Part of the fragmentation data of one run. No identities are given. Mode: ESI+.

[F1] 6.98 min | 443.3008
[
97.066:1
123.080:2
133.086:1
149.059:2
163.077:3
163.147:1
171.032:2
193.083:2
197.079:2
275.153:2
365.150:2
375.203:1
383.158:3
401.172:6
419.182:10
420.186:1
437.190:4
441.323:21
443.302:100
]

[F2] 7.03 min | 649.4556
[
89.060:1
133.086:2
146.095:1
165.091:1
197.077:1
209.081:1
295.158:1
305.179:1
335.192:1
337.107:12
338.111:3
342.273:1
351.175:1
353.200:1
365.138:4
366.146:1
371.218:1
379.156:1
591.322:1
646.411:1
647.438:1
649.454:100
]

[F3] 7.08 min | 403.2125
[
97.067:1
99.042:1
105.034:12
106.037:1
123.044:1
152.063:1
161.066:2
163.026:1
163.076:21
164.081:2
175.081:1
181.090:1
207.054:2
232.121:1
233.073:2
251.085:2
277.096:2
303.115:1
372.219:2
401.171:1
401.239:9
403.212:100
]

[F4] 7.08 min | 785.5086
[
89.060:1
123.042:1
133.086:1
234.192:1
341.305:1
781.542:1
782.412:1
782.546:2
783.417:1
783.538:1
785.509:100
]

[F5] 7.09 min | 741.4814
[
89.062:1
133.086:1
177.114:1
197.081:1
277.219:1
278.224:1
339.222:1
357.235:1
365.138:1
397.184:1
403.208:1
738.383:1
738.514:2
739.413:1
739.469:1
739.508:1
741.482:100
]

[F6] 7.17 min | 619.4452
[
289.946:1
323.260:1
331.958:1
351.963:1
393.974:2
413.979:2
415.977:1
455.991:2
475.998:2
477.993:4
540.011:10
541.017:1
558.022:3
617.428:1
619.445:100
]

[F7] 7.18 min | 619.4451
[
323.259:1
331.957:1
351.964:1
393.976:1
413.980:1
415.975:1
455.992:1
475.999:1
477.992:2
540.011:7
558.022:2
619.445:100
]

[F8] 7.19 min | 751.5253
[
751.525:100
]

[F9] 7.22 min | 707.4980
[
365.138:1
707.499:100
]

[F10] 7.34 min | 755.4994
[
355.285:1
751.523:3
752.529:12
753.444:1
753.533:3
755.499:100
]

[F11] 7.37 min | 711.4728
[
355.287:1
365.138:1
366.140:1
707.497:2
708.502:12
709.506:4
711.472:100
]

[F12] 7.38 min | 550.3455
[
89.060:4
121.065:3
123.043:2
133.086:3
147.082:2
165.091:2
181.085:2
233.072:2
233.190:4
277.217:3
363.180:3
407.207:7
408.210:1
451.234:8
452.238:2
495.261:5
496.264:2
518.310:1
547.339:11
547.834:8
548.353:5
550.345:100
]

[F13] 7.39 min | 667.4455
[
355.284:1
365.139:1
663.471:2
664.475:16
665.479:4
667.446:100
]

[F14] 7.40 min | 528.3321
[
85.103:2
89.061:6
121.065:5
123.042:2
133.087:8
177.113:5
233.192:4
277.217:2
327.204:2
363.182:3
407.208:8
408.209:2
451.234:7
452.238:2
472.266:1
495.261:5
496.301:2
509.410:2
525.323:11
525.826:7
526.333:4
528.332:100
]

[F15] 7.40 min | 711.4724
[
123.042:2
133.087:1
209.080:1
355.286:1
365.140:1
366.140:2
385.180:1
528.338:1
528.828:1
707.501:2
708.501:19
709.504:6
711.472:100
]

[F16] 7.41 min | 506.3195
[
89.060:3
121.066:11
133.087:4
147.083:3
165.092:3
233.191:5
277.220:2
363.180:3
407.208:9
408.210:2
415.185:2
433.198:2
435.197:2
451.238:6
452.239:2
474.289:3
474.797:2
495.261:6
503.311:17
503.813:11
504.325:8
506.318:100
]

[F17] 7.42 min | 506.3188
[
89.061:3
121.067:5
133.086:2
165.093:2
233.193:3
277.219:3
363.182:4
407.207:8
408.212:2
415.187:2
433.201:2
450.756:2
451.235:7
452.238:2
474.288:4
474.788:2
495.259:6
503.311:13
503.377:2
503.811:10
504.322:4
506.318:100
]

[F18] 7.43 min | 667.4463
[
121.065:1
123.044:1
123.082:1
133.087:1
137.059:1
195.095:1
221.117:1
237.109:1
337.110:1
355.284:1
365.141:1
366.142:1
451.235:1
607.389:1
663.475:1
664.475:13
665.394:1
665.477:4
667.445:100
]

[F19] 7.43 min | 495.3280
[
87.046:12
89.061:14
121.066:53
123.042:12
133.087:22
147.081:26
163.079:8
165.091:25
177.119:9
181.084:9
209.119:9
233.192:44
234.193:9
277.217:24
363.182:63
364.188:12
407.207:99
408.211:28
433.294:10
451.233:100
452.239:33
493.316:8
]

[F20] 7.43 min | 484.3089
[
89.061:6
91.056:2
93.072:3
121.066:16
123.042:3
133.087:5
147.084:2
165.091:5
177.115:4
233.190:5
315.181:3
363.181:4
407.209:7
451.234:7
452.237:2
452.276:3
452.775:3
481.224:2
481.297:18
481.797:17
482.310:8
484.305:100
]

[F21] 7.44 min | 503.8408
[
121.066:7
233.192:6
407.209:9
415.187:15
433.197:13
451.227:9
495.266:5
501.380:100
]

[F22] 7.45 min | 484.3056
[
89.061:5
121.065:12
122.069:3
123.042:4
133.087:8
147.081:3
155.067:2
165.092:3
233.190:4
277.217:3
363.179:3
407.207:10
451.234:9
452.240:3
452.275:5
452.775:3
481.227:3
481.296:23
481.798:14
482.306:7
482.802:2
484.305:100
]

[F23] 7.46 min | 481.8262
[
89.061:29
121.066:99
123.042:32
123.081:20
133.088:100
137.058:22
155.069:22
163.113:23
177.112:34
213.113:27
233.192:40
277.218:28
283.177:25
359.184:23
363.179:36
407.205:88
408.206:23
451.232:85
452.250:47
452.276:55
452.776:29
479.309:22
]

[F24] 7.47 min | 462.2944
[
89.062:8
93.072:6
121.066:43
123.042:8
135.081:7
147.081:7
165.093:10
233.191:6
251.083:8
363.183:6
401.242:6
407.210:6
415.188:8
430.264:15
430.761:8
433.201:13
451.226:7
459.282:73
459.359:13
459.784:55
460.291:15
462.292:100
]

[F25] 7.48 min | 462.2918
[
93.071:5
121.065:18
123.043:4
147.082:5
149.097:4
165.091:5
207.053:5
213.108:4
251.088:4
363.185:6
397.182:4
407.203:9
415.189:8
430.264:8
430.764:8
431.272:5
451.235:7
459.281:70
459.356:13
459.784:37
460.291:8
462.291:100
]

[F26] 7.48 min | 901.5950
[
233.193:1
234.195:1
277.219:1
278.222:1
897.622:1
898.630:1
899.629:1
901.594:100
]

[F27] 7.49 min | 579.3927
[
121.065:1
122.069:1
165.093:1
169.085:1
177.116:1
181.081:1
197.081:1
223.094:1
233.196:1
265.103:1
277.219:1
337.108:1
337.209:1
365.140:1
414.389:1
495.261:1
519.333:1
521.358:1
576.423:12
576.861:1
577.425:3
579.391:100
]

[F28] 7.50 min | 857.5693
[
233.191:1
234.195:1
277.218:1
278.222:1
853.597:1
854.599:1
857.568:100
]

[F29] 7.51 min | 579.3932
[
89.062:1
121.065:8
122.069:1
133.090:3
147.082:2
165.093:3
233.191:3
277.218:2
278.217:2
363.185:2
365.138:2
407.208:3
451.235:3
495.267:1
519.332:2
575.418:1
576.359:4
576.424:15
576.860:5
577.364:2
577.427:5
579.386:100
]

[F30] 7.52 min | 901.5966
[
123.044:1
133.087:1
137.057:1
177.114:1
181.085:1
183.066:1
237.112:1
277.219:2
278.222:1
897.624:2
898.497:1
898.624:2
899.459:1
899.491:1
899.582:1
899.614:1
901.595:100
]

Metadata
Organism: Homo sapiens
Mass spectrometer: maXis
Method: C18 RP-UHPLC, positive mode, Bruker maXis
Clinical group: preterm infant
Material: milk feed
Data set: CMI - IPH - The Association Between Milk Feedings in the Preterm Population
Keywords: human, preterm infant, breastmilk, fecal, IPH
